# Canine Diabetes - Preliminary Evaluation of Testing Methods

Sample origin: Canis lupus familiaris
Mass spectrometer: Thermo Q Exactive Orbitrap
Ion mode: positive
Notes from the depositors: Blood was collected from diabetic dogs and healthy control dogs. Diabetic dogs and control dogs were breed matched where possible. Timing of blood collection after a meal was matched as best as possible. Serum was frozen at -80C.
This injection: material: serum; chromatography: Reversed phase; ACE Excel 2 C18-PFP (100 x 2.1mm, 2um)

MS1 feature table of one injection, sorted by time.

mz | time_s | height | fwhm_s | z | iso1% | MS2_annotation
221.1166 | 851 | 2.7e6 | 3 | 1 | 12 |
294.2055 | 851 | 1.9e6 | 3 | 1 | 18 |
277.1791 | 851 | 1.1e6 | 3 | 1 | 19 |
235.1686 | 852 | 2.2e6 | 4 | 1 | 17 |
85.0760 | 852 | 1.2e6 | 4 | 1 | 6 |
109.5218 | 856 | 5.1e6 | 283 | - | - |
111.5218 | 856 | 4.3e6 | 35 | - | - |
99.5122 | 857 | 2.2e6 | 222 | - | - |
482.3233 | 868 | 3.3e6 | 5 | 1 | 26 |
85.0760 | 871 | 1.1e6 | 6 | 1 | 5 |
524.3701 | 878 | 5.9e7 | 5 | 1 | 29 | LPC 18:0, C26H54NO7P [M+H]+
546.3518 | 878 | 2.3e6 | 7 | 1 | 28 |
331.6746 | 878 | 2.2e6 | 6 | 2 | 34 |
311.1611 | 878 | 2.1e6 | 8 | 2 | 33 |
279.1584 | 882 | 3.9e6 | 3 | 1 | 17 |
149.0230 | 882 | 1.5e6 | 3 | 1 | 8 |
330.3357 | 887 | 2.8e6 | 5 | 1 | 22 | C20H44NO2+
85.0760 | 889 | 1.2e6 | 7 | - | - |
394.3517 | 891 | 1.2e6 | 11 | 1 | 27 | C21H48NO5+
350.3255 | 895 | 1.1e6 | 7 | 1 | 20 |
304.2989 | 897 | 1.5e6 | 5 | 1 | 25 | C21H38N+
242.2836 | 898 | 2.4e8 | 6 | 1 | 18 | C16H36N+
83.0603 | 899 | 2.5e7 | 15 | 1 | 5 |
85.0760 | 902 | 2.3e6 | 5 | - | - |
85.0760 | 919 | 2.3e6 | 3 | - | - |
111.5217 | 924 | 4.5e6 | 56 | - | - |
810.5991 | 926 | 9.2e6 | 139 | 1 | 52 | PC 38:4, C46H84NO8P [M+H]+
111.5217 | 948 | 4.7e6 | 24 | - | - |
113.0706 | 949 | 1.1e6 | 3 | 1 | 7 |
434.2288 | 956 | 3.2e6 | 98 | - | - |
256.2626 | 960 | 1.2e6 | 4 | 1 | 16 |
85.0760 | 960 | 2.6e6 | 3 | 1 | 5 |
426.3566 | 963 | 1.1e6 | 7 | 1 | 29 | C25H48NO4+
282.2783 | 965 | 1.4e6 | 5 | 1 | 20 |
85.0760 | 967 | 2.6e6 | 6 | - | - |
786.5992 | 971 | 9.5e6 | 128 | 1 | 50 | PC 36:2, C44H84NO8P [M+H]+
111.5217 | 973 | 4.9e6 | 24 | - | - |
808.5805 | 973 | 1.0e6 | 58 | 1 | 46 |
85.0760 | 976 | 2.2e6 | 8 | - | - |
112.0176 | 976 | 2.4e7 | 233 | - | - |
111.5217 | 980 | 4.9e6 | 5 | - | - |
269.2256 | 980 | 1.2e6 | 4 | 1 | 21 |
112.5192 | 983 | 2.2e6 | 206 | - | - |
85.0760 | 987 | 1.8e6 | 8 | - | - |
90.5067 | 987 | 5.1e6 | 206 | - | - |
111.5217 | 987 | 5.1e6 | 38 | - | - |
391.2832 | 997 | 1.1e6 | 7 | 1 | 29 |
111.0202 | 1007 | 6.3e7 | 233 | - | - |
113.0164 | 1007 | 3.6e6 | 232 | - | - |
91.5044 | 1007 | 2.0e6 | 203 | - | - |
806.5676 | 1007 | 1.3e6 | 28 | 1 | 54 | PC 38:6, C46H80NO8P [M+H]+
788.6076 | 1007 | 1.7e6 | 127 | 1 | 27 |
186.9805 | 1008 | 2.3e6 | 139 | - | - |
760.5835 | 1009 | 1.3e6 | 141 | - | - | PC 34:1, C42H82NO8P [M+H]+
338.3406 | 1010 | 2.1e6 | 6 | 1 | 23 | FA 22:1 amide, C22H43NO [M+H]+
131.5333 | 1013 | 2.4e7 | 74 | - | - |
132.5309 | 1013 | 9.0e6 | 74 | - | - |
132.0352 | 1013 | 2.5e6 | 65 | - | - |
133.5297 | 1013 | 1.3e6 | 67 | - | - |
184.9851 | 1014 | 5.9e6 | 139 | 1 | 5 |
144.9818 | 1014 | 4.7e6 | 59 | 1 | 5 |
226.0114 | 1014 | 2.0e6 | 29 | - | - |
105.0422 | 1015 | 2.6e6 | 22 | 1 | 6 | C4H6N2Na+
101.0709 | 1016 | 7.9e6 | 30 | - | - | C4H9N2O+
247.1658 | 1016 | 1.5e6 | 113 | 1 | 12 |
133.0326 | 1019 | 1.1e6 | 28 | - | - |
113.0707 | 1021 | 3.5e7 | 4 | - | - | C5H9N2O+
140.0815 | 1021 | 1.3e7 | 6 | - | - | C6H10N3O+
100.0391 | 1021 | 1.3e6 | 6 | 1 | 4 |
98.0712 | 1022 | 1.7e6 | 6 | - | - |
109.0758 | 1022 | 1.6e6 | 5 | 1 | 7 |
124.0867 | 1022 | 2.7e7 | 6 | 1 | 7 |
99.0551 | 1022 | 2.1e7 | 5 | 1 | 5 |
125.0707 | 1022 | 8.7e6 | 6 | 1 | 6 |
95.0602 | 1022 | 1.9e6 | 8 | 1 | 5 | C5H7N2+
122.0711 | 1022 | 1.6e6 | 10 | - | - |
96.0681 | 1022 | 1.5e6 | 5 | 1 | 4 |
96.0555 | 1022 | 1.5e6 | 8 | 1 | 5 |
192.1000 | 1022 | 1.4e6 | 4 | 1 | 10 |
151.0736 | 1022 | 1.0e6 | 5 | - | - |
163.0973 | 1023 | 2.4e6 | 9 | - | - |
197.1027 | 1023 | 1.9e6 | 7 | 1 | 8 | C8H13N4O2+
138.0659 | 1023 | 1.9e6 | 8 | 1 | 5 |
121.0632 | 1023 | 1.8e6 | 8 | 1 | 6 |
126.0784 | 1023 | 1.5e6 | 5 | 1 | 6 |
149.0943 | 1023 | 1.2e6 | 6 | - | - |
153.0892 | 1024 | 7.7e6 | 8 | 1 | 7 |
111.0789 | 1024 | 1.1e6 | 9 | - | - |
81.0447 | 1025 | 2.5e7 | 9 | 1 | 4 | C4H5N2+
174.0896 | 1025 | 1.4e7 | 7 | 1 | 8 |
108.0680 | 1026 | 3.4e7 | 8 | 1 | 7 |
167.0923 | 1026 | 1.1e7 | 6 | 1 | 7 |
126.0659 | 1026 | 8.2e6 | 7 | 1 | 6 | C5H8N3O+
84.0555 | 1026 | 8.2e6 | 7 | 1 | 3 |
202.1081 | 1026 | 7.7e6 | 6 | 1 | 10 | C10H12N5+
176.1052 | 1027 | 3.0e7 | 8 | 1 | 10 |
179.0921 | 1027 | 2.3e7 | 8 | 1 | 8 | C8H11N4O+
107.0603 | 1027 | 1.7e7 | 7 | - | - |
112.0629 | 1027 | 1.2e7 | 8 | 1 | 6 |
133.0632 | 1027 | 8.9e6 | 7 | 1 | 7 |
82.0524 | 1027 | 3.2e6 | 10 | - | - |
98.0474 | 1027 | 3.1e6 | 7 | - | - |
147.0788 | 1027 | 2.4e6 | 6 | 1 | 7 |
92.0368 | 1027 | 2.2e6 | 7 | 1 | 5 |
149.0819 | 1028 | 2.7e7 | 9 | 1 | 8 | C7H9N4+
134.0710 | 1028 | 1.6e6 | 9 | - | - | C7H8N3+
135.0788 | 1028 | 4.4e7 | 8 | 1 | 8 |
123.0789 | 1028 | 3.1e7 | 11 | 1 | 7 |
161.0818 | 1031 | 3.4e7 | 10 | 1 | 8 | C8H9N4+
110.0711 | 1038 | 1.2e6 | 8 | 1 | 5 | C5H8N3+
